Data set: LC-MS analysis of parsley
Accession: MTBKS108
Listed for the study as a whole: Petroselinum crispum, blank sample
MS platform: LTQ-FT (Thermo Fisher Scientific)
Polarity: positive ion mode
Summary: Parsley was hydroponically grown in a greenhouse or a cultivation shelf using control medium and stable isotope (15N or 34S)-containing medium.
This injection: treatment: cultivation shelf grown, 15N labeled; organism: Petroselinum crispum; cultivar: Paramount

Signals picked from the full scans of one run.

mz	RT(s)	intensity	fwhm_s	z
422.0887	2059	4.4e4	33	1
415.1614	2059	3.7e4	24	1
761.3063	2059	3.3e4	23	1
507.2093	2059	2.1e4	21	1
387.1428	2059	1.8e4	26	-
483.2092	2059	1.7e4	28	1
781.3127	2059	1.6e4	19	1
388.1506	2059	1.5e4	26	2
411.2007	2061	1.6e4	14	-
803.2271	2063	5.9e4	14	1
436.1829	2063	2.3e4	14	1
514.2001	2063	2.0e4	14	2
428.2142	2063	1.5e4	29	1
658.2153	2063	1.5e4	12	1
453.1930	2066	1.1e5	14	1
495.2448	2066	4.2e4	12	1
512.2715	2066	3.9e4	12	1
539.1942	2068	2.1e4	19	1
326.1454	2068	1.8e4	25	1
331.1031	2068	1.5e4	14	-
483.2448	2071	4.8e4	17	1
686.2890	2071	1.6e4	15	1
485.1929	2073	1.8e4	22	1
501.1620	2073	1.5e4	32	1
318.1189	2076	6.5e4	30	1
339.0485	2076	1.8e4	27	1
516.1940	2076	1.5e4	15	1
485.2604	2078	3.6e4	17	1
519.1676	2078	1.4e4	17	1
642.2627	2083	1.6e4	22	-
363.1060	2086	5.2e4	15	1
531.2090	2086	1.7e4	20	1
427.2184	2088	7.4e4	17	1
370.2081	2088	6.3e4	20	1
434.2760	2088	3.5e4	12	1
666.3203	2088	3.0e4	15	1
427.1744	2088	2.6e4	15	1
711.1963	2088	1.6e4	15	1
353.1966	2091	8.9e4	17	1
406.2445	2091	8.2e4	17	1
357.1605	2091	7.5e4	25	1
497.2759	2091	7.0e4	12	1
325.1501	2091	3.4e4	20	1
702.2057	2091	1.9e4	15	-
703.2127	2091	1.7e4	15	1
400.2552	2098	5.9e4	20	1
454.2297	2100	3.0e4	15	1
507.2088	2100	2.1e4	15	1
367.1609	2100	1.6e4	25	-
356.2287	2100	1.5e4	15	1
387.0931	2103	6.0e4	23	1
536.1627	2103	5.0e4	23	1
471.2451	2103	1.7e4	18	-
485.2597	2106	4.0e4	15	1
580.1894	2106	2.1e4	15	1
367.1326	2108	5.0e4	28	1
444.2087	2108	3.6e4	23	1
406.1717	2113	5.0e4	20	1
467.1561	2116	3.0e4	15	1
433.1406	2118	3.0e4	17	1
443.1409	2123	1.2e5	22	1
461.1015	2123	4.3e4	22	1
439.2188	2123	3.7e4	12	1
434.2033	2126	4.0e4	22	1
312.1662	2126	2.0e4	22	-
458.2249	2126	1.7e4	12	-
399.1661	2128	7.2e4	20	1
426.2347	2128	4.3e4	17	1
713.1592	2128	3.8e4	20	1
419.1329	2128	3.7e4	17	1
325.0928	2128	2.0e4	20	1
474.2195	2131	7.4e4	22	1
778.3742	2131	3.5e4	10	1
457.1933	2131	2.0e4	15	1
295.1032	2131	1.5e4	17	1
428.2139	2133	1.1e5	29	1
421.1119	2133	1.0e5	26	1
405.1381	2133	1.8e4	26	1
434.0885	2133	1.4e4	17	1
543.2714	2135	1.1e5	15	1
430.2296	2135	4.5e4	15	1
575.2978	2138	7.9e4	12	1
507.2087	2138	2.9e4	24	1
488.2720	2138	2.7e4	14	1
471.2455	2140	3.8e4	14	1
511.2820	2140	1.6e4	19	1
485.2581	2143	9.0e4	17	1
502.2877	2143	2.3e4	12	1
647.3556	2143	1.6e4	12	1
544.2541	2145	4.1e4	19	-
591.1841	2145	3.1e4	17	1
476.1778	2147	1.0e5	28	-
621.2465	2147	6.2e4	14	1
383.1560	2147	3.6e4	26	-
647.3194	2150	1.1e5	21	1
291.1446	2150	1.7e4	18	-
471.2500	2152	9.3e4	14	1
488.2067	2152	2.2e4	14	1
485.1990	2152	2.0e4	19	-
443.2274	2154	4.1e4	14	1
706.1240	2154	1.6e4	25	-
389.2185	2157	4.6e4	16	1
478.2304	2157	2.4e4	14	1
309.1917	2157	1.6e4	28	-
449.1098	2159	2.4e4	14	1
642.1780	2161	7.6e4	14	1
339.0935	2161	2.1e4	25	1
485.2114	2163	7.2e4	32	1
707.1312	2163	5.0e4	25	1
521.2622	2163	1.9e4	16	1
365.0647	2166	5.5e4	25	1
372.1668	2166	4.7e4	16	1
670.2385	2166	3.4e4	25	1
502.2518	2168	1.1e5	23	1
523.1816	2168	4.3e4	23	1
969.4476	2168	3.2e4	23	1
530.2839	2168	2.1e4	21	-
828.3553	2168	1.7e4	28	1
309.1920	2170	2.0e4	16	1
425.0942	2173	1.0e5	26	1
407.0837	2173	2.6e4	23	1
477.1837	2173	2.4e4	26	1
371.2079	2175	2.2e4	14	1
406.1724	2175	1.6e4	14	1
478.1780	2180	4.5e4	12	1
547.2468	2180	2.1e4	14	1
327.1346	2182	6.5e4	14	1
506.2153	2182	6.2e4	12	1
488.1919	2182	1.4e4	14	-
516.2307	2184	1.0e5	19	1
283.1186	2184	1.9e4	19	1
642.1632	2184	1.7e4	21	1
439.2194	2184	1.5e4	14	1
337.1506	2184	1.5e4	19	1
773.2192	2184	1.5e4	16	1
641.1520	2187	6.9e4	19	1
479.1206	2187	6.0e4	14	1
735.2793	2189	1.0e5	9	1
859.2194	2189	2.4e4	12	1
357.1193	2189	1.8e4	21	1
346.1872	2191	4.6e4	14	1
465.2352	2191	2.6e4	14	1
517.1941	2191	1.7e4	14	1
374.2187	2191	1.4e4	14	1
533.1892	2196	3.4e4	21	1
849.3572	2196	1.5e4	12	1
478.2306	2199	3.2e4	23	1
441.1175	2199	1.9e4	14	-
450.1987	2201	6.5e4	26	1
577.1584	2201	3.6e4	16	1
433.1722	2203	6.5e4	28	1
550.2159	2203	2.5e4	21	-
471.1285	2205	2.7e4	26	1
485.1923	2210	4.8e4	12	1
398.2037	2210	3.6e4	26	1
381.1770	2210	3.6e4	17	1
489.2119	2210	3.4e4	12	1
426.2352	2210	1.6e4	19	1
642.1776	2212	8.4e4	15	-
413.2033	2212	6.0e4	15	1
444.1883	2212	2.3e4	15	1
545.1739	2215	6.1e4	17	1
439.2190	2215	4.3e4	13	1
501.1751	2215	3.6e4	22	1
501.1626	2215	2.9e4	48	1
503.2506	2218	4.1e4	13	1
343.1761	2218	3.6e4	13	1
508.2774	2218	2.9e4	22	1
283.1549	2218	1.5e4	41	1
485.2244	2223	8.8e4	20	1
453.1900	2223	7.4e4	17	1
511.1729	2223	3.1e4	17	1
389.2181	2225	1.1e5	17	1
667.3002	2225	2.5e4	9	-
454.2300	2225	1.7e4	19	1
430.1209	2227	4.9e4	9	2
456.0730	2227	4.3e4	23	1
425.1434	2230	3.4e4	19	1
631.7010	2230	2.2e4	14	1
549.1428	2230	1.6e4	16	1
265.0925	2232	9.0e4	14	1
858.2286	2232	6.9e4	16	1
535.2045	2232	6.9e4	14	1
631.1987	2232	6.0e4	12	1
295.1032	2232	4.2e4	19	1
552.2309	2232	2.9e4	9	1
843.2734	2232	2.8e4	14	1
829.2755	2232	2.1e4	16	1
403.1615	2232	1.8e4	14	1
434.2037	2232	1.7e4	21	1
832.2767	2232	1.6e4	14	2
521.2615	2232	1.6e4	19	1
667.2479	2232	1.4e4	12	1
339.1037	2239	8.8e4	9	-
387.2024	2239	2.4e4	9	-
877.3718	2241	2.1e4	11	1
425.1754	2243	9.0e4	18	1
321.0934	2243	3.7e4	11	1
494.1897	2243	2.3e4	23	1
339.1039	2246	1.2e5	9	1
